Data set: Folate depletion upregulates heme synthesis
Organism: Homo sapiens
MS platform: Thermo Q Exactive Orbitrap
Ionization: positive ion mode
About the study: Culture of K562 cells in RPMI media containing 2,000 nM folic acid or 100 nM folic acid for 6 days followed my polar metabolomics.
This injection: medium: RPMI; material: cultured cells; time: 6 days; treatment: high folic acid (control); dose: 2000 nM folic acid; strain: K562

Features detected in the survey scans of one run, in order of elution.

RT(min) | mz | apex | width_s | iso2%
0.17 | 144.982 | 3.3e5 | 96 | -
0.17 | 146.981 | 1.6e5 | 94 | -
0.52 | 130.159 | 1.3e6 | 14 | -
0.67 | 139.123 | 8.7e5 | 43 | -
0.77 | 130.159 | 1.6e6 | 23 | -
1.18 | 146.165 | 4.3e5 | 61 | -
1.51 | 124.087 | 4.5e5 | 11 | -
1.51 | 193.170 | 9.1e4 | 56 | -
1.54 | 139.123 | 5.9e5 | 84 | -
1.58 | 627.534 | 1.4e6 | 9 | -
1.58 | 904.591 | 1.1e6 | 9 | -
1.58 | 237.196 | 1.0e6 | 41 | -
1.58 | 762.529 | 7.8e5 | 9 | -
1.58 | 869.373 | 6.7e5 | 9 | -
1.58 | 629.550 | 5.7e5 | 9 | -
1.58 | 313.274 | 5.4e5 | 9 | -
1.61 | 836.544 | 1.7e6 | 9 | -
1.61 | 768.551 | 1.4e6 | 15 | -
1.61 | 603.535 | 1.2e6 | 9 | -
1.61 | 902.395 | 1.2e6 | 9 | -
1.61 | 752.556 | 1.2e6 | 17 | -
1.61 | 885.368 | 1.2e6 | 9 | -
1.61 | 722.511 | 9.5e5 | 11 | -
1.61 | 385.274 | 9.5e5 | 13 | -
1.61 | 880.586 | 9.4e5 | 13 | -
1.61 | 770.566 | 8.7e5 | 13 | -
1.61 | 625.519 | 8.6e5 | 9 | -
1.61 | 774.539 | 6.2e5 | 9 | -
1.61 | 882.600 | 5.8e5 | 13 | -
1.61 | 738.506 | 4.2e5 | 13 | -
1.61 | 852.554 | 3.2e5 | 13 | -
1.65 | 87.511 | 1.7e6 | 15 | -
1.65 | 279.159 | 1.6e6 | 11 | -
1.65 | 716.522 | 1.6e6 | 15 | -
1.65 | 830.568 | 1.5e6 | 13 | -
1.65 | 800.615 | 1.5e6 | 15 | 24
1.65 | 804.553 | 1.4e6 | 15 | -
1.65 | 856.584 | 1.3e6 | 11 | -
1.65 | 720.552 | 1.3e6 | 17 | -
1.65 | 822.635 | 1.2e6 | 13 | -
1.65 | 794.567 | 1.2e6 | 13 | -
1.65 | 429.373 | 1.2e6 | 11 | -
1.65 | 764.521 | 1.2e6 | 13 | -
1.65 | 854.568 | 1.1e6 | 15 | -
1.65 | 702.540 | 1.1e6 | 15 | -
1.65 | 860.616 | 1.1e6 | 13 | -
1.65 | 862.631 | 1.1e6 | 15 | -
1.65 | 840.646 | 9.8e5 | 13 | -
1.65 | 82.955 | 8.9e5 | 11 | -
1.65 | 84.283 | 8.7e5 | 17 | -
1.65 | 87.509 | 8.7e5 | 15 | -
1.65 | 842.661 | 8.6e5 | 17 | -
1.65 | 654.332 | 8.2e5 | 9 | -
1.65 | 464.373 | 8.2e5 | 11 | -
1.65 | 798.599 | 7.6e5 | 13 | -
1.65 | 728.558 | 7.2e5 | 15 | -
1.65 | 89.842 | 7.2e5 | 11 | -
1.65 | 740.522 | 7.0e5 | 15 | -
1.65 | 690.507 | 6.5e5 | 17 | -
1.65 | 89.618 | 5.2e5 | 11 | -
1.65 | 86.952 | 5.1e5 | 15 | -
1.65 | 82.731 | 5.0e5 | 9 | -
1.65 | 878.569 | 4.8e5 | 13 | -
1.65 | 84.730 | 4.6e5 | 17 | -
1.65 | 828.552 | 4.3e5 | 15 | -
1.65 | 167.034 | 4.2e5 | 13 | -
1.65 | 82.953 | 4.1e5 | 11 | -
1.65 | 92.733 | 3.9e5 | 11 | -
1.65 | 98.984 | 3.7e5 | 17 | -
1.65 | 700.527 | 3.5e5 | 13 | -
1.65 | 817.593 | 3.4e5 | 9 | -
1.65 | 864.644 | 3.4e5 | 13 | -
1.65 | 87.734 | 3.3e5 | 9 | -
1.65 | 92.509 | 3.2e5 | 9 | -
1.65 | 801.655 | 3.1e5 | 17 | -
1.65 | 87.174 | 2.9e5 | 13 | -
1.65 | 86.950 | 2.9e5 | 15 | -
1.65 | 89.730 | 2.8e5 | 9 | -
1.65 | 86.727 | 2.8e5 | 11 | -
1.65 | 90.066 | 2.8e5 | 13 | -
1.65 | 82.843 | 2.6e5 | 9 | -
1.65 | 81.616 | 2.6e5 | 13 | -
1.65 | 536.166 | 2.5e5 | 11 | -
1.65 | 81.618 | 2.4e5 | 11 | -
1.65 | 90.514 | 2.2e5 | 11 | -
1.65 | 89.729 | 2.1e5 | 11 | -
1.65 | 88.065 | 2.1e5 | 11 | -
1.65 | 79.840 | 2.1e5 | 13 | -
1.65 | 82.951 | 2.1e5 | 13 | -
1.65 | 92.620 | 1.9e5 | 9 | -
1.65 | 83.064 | 1.8e5 | 9 | -
1.65 | 92.957 | 1.8e5 | 9 | -
1.65 | 79.952 | 1.7e5 | 9 | -
1.65 | 85.174 | 1.6e5 | 9 | -
1.69 | 84.285 | 1.6e6 | 15 | -
1.69 | 81.393 | 1.5e6 | 11 | -
1.69 | 81.506 | 1.2e6 | 15 | -
1.69 | 778.539 | 1.1e6 | 15 | -
1.69 | 764.558 | 9.6e5 | 13 | -
1.69 | 777.584 | 8.7e5 | 13 | -
1.69 | 84.732 | 8.5e5 | 15 | -
1.69 | 84.396 | 7.7e5 | 15 | -
1.69 | 256.850 | 7.7e5 | 13 | -
1.69 | 78.504 | 6.5e5 | 17 | -
1.69 | 761.516 | 6.5e5 | 11 | -
1.69 | 742.537 | 6.3e5 | 13 | -
1.69 | 761.659 | 5.7e5 | 19 | -
1.69 | 81.504 | 5.5e5 | 19 | -
1.69 | 812.673 | 5.4e5 | 17 | -
1.69 | 87.176 | 5.2e5 | 15 | -
1.69 | 399.251 | 5.1e5 | 13 | -
1.69 | 300.199 | 4.1e5 | 9 | -
1.69 | 731.577 | 3.8e5 | 13 | -
1.69 | 190.145 | 3.5e5 | 15 | -
1.69 | 740.558 | 3.3e5 | 13 | -
1.69 | 78.502 | 3.3e5 | 15 | -
1.69 | 798.564 | 2.6e5 | 9 | -
1.69 | 87.621 | 2.6e5 | 15 | -
1.69 | 85.846 | 2.5e5 | 11 | -
1.69 | 82.729 | 2.4e5 | 11 | -
1.69 | 78.279 | 1.9e5 | 11 | -
1.69 | 88.288 | 1.8e5 | 9 | -
1.72 | 754.537 | 1.2e6 | 17 | -
1.72 | 719.542 | 1.1e6 | 24 | -
1.72 | 800.652 | 7.4e5 | 15 | -
1.72 | 817.648 | 6.4e5 | 15 | -
1.72 | 692.522 | 6.3e5 | 13 | -
1.72 | 664.528 | 5.8e5 | 17 | -
1.72 | 729.591 | 4.7e5 | 11 | -
1.72 | 79.841 | 4.0e5 | 13 | -
1.72 | 796.583 | 3.4e5 | 13 | -
1.72 | 843.664 | 3.3e5 | 15 | -
1.72 | 728.522 | 2.5e5 | 9 | -
1.72 | 88.289 | 2.2e5 | 11 | -
1.76 | 401.342 | 1.3e6 | 26 | -
1.76 | 675.543 | 1.3e6 | 19 | -
1.76 | 813.683 | 1.2e6 | 30 | -
1.76 | 689.559 | 6.9e5 | 17 | -
1.76 | 730.573 | 5.9e5 | 17 | -
1.76 | 785.651 | 5.3e5 | 19 | -
1.76 | 78.174 | 5.0e5 | 17 | -
1.76 | 550.351 | 4.6e5 | 9 | -
1.76 | 362.759 | 2.6e5 | 9 | -
1.76 | 650.440 | 2.3e5 | 9 | -
1.79 | 243.183 | 1.6e6 | 15 | -
1.79 | 811.666 | 8.6e5 | 22 | -
1.79 | 415.212 | 6.1e5 | 13 | -
1.79 | 387.193 | 5.4e5 | 9 | -
1.79 | 369.352 | 3.6e5 | 19 | -
1.79 | 694.564 | 3.0e5 | 11 | -
1.79 | 731.606 | 2.9e5 | 9 | -
1.79 | 146.165 | 2.8e5 | 9 | -
1.79 | 78.173 | 2.3e5 | 15 | -
1.83 | 356.352 | 1.6e6 | 22 | -
1.83 | 376.088 | 1.4e6 | 9 | -
1.83 | 570.356 | 9.6e5 | 17 | -
1.83 | 235.081 | 9.3e5 | 11 | -
1.83 | 546.356 | 8.2e5 | 15 | -
1.83 | 550.387 | 6.3e5 | 17 | -
1.83 | 119.086 | 2.5e5 | 9 | -
1.87 | 347.097 | 1.4e6 | 11 | -
1.87 | 568.340 | 1.4e6 | 17 | -
1.87 | 393.114 | 1.3e6 | 11 | -
1.87 | 392.155 | 1.2e6 | 11 | -
1.87 | 460.145 | 1.2e6 | 11 | -
1.87 | 432.114 | 1.1e6 | 11 | -
1.87 | 544.340 | 1.1e6 | 17 | -
1.87 | 228.150 | 1.0e6 | 13 | -
1.87 | 316.321 | 9.7e5 | 17 | -
1.87 | 358.077 | 9.0e5 | 13 | -
1.87 | 203.055 | 8.8e5 | 15 | -
1.87 | 508.377 | 8.3e5 | 19 | -
1.87 | 241.071 | 6.5e5 | 9 | -
1.87 | 510.393 | 6.3e5 | 15 | -
1.87 | 370.077 | 5.3e5 | 17 | -
1.87 | 434.340 | 4.5e5 | 13 | -
1.87 | 466.330 | 4.1e5 | 15 | -
1.87 | 390.104 | 3.3e5 | 9 | -
1.87 | 308.134 | 1.6e5 | 9 | -
1.90 | 316.103 | 1.4e6 | 24 | -
1.90 | 444.150 | 1.1e6 | 9 | -
1.90 | 358.114 | 8.5e5 | 28 | -
1.90 | 169.013 | 8.1e5 | 9 | -
1.90 | 123.081 | 8.0e5 | 15 | -
1.90 | 454.293 | 7.5e5 | 13 | -
1.90 | 510.356 | 5.6e5 | 15 | -
1.94 | 221.066 | 1.6e6 | 9 | -
1.94 | 356.098 | 1.5e6 | 19 | -
1.94 | 348.129 | 1.5e6 | 11 | -
1.94 | 418.098 | 1.5e6 | 11 | -
1.94 | 314.087 | 1.4e6 | 30 | -
1.94 | 234.134 | 1.3e6 | 11 | -
1.94 | 319.066 | 1.3e6 | 11 | -
1.94 | 482.325 | 1.2e6 | 19 | -
1.94 | 228.196 | 1.2e6 | 19 | -
1.94 | 494.325 | 1.1e6 | 15 | -
1.94 | 111.081 | 1.1e6 | 9 | -
1.94 | 330.337 | 1.0e6 | 26 | -
1.94 | 210.040 | 9.7e5 | 9 | -
1.94 | 480.345 | 8.7e5 | 19 | -
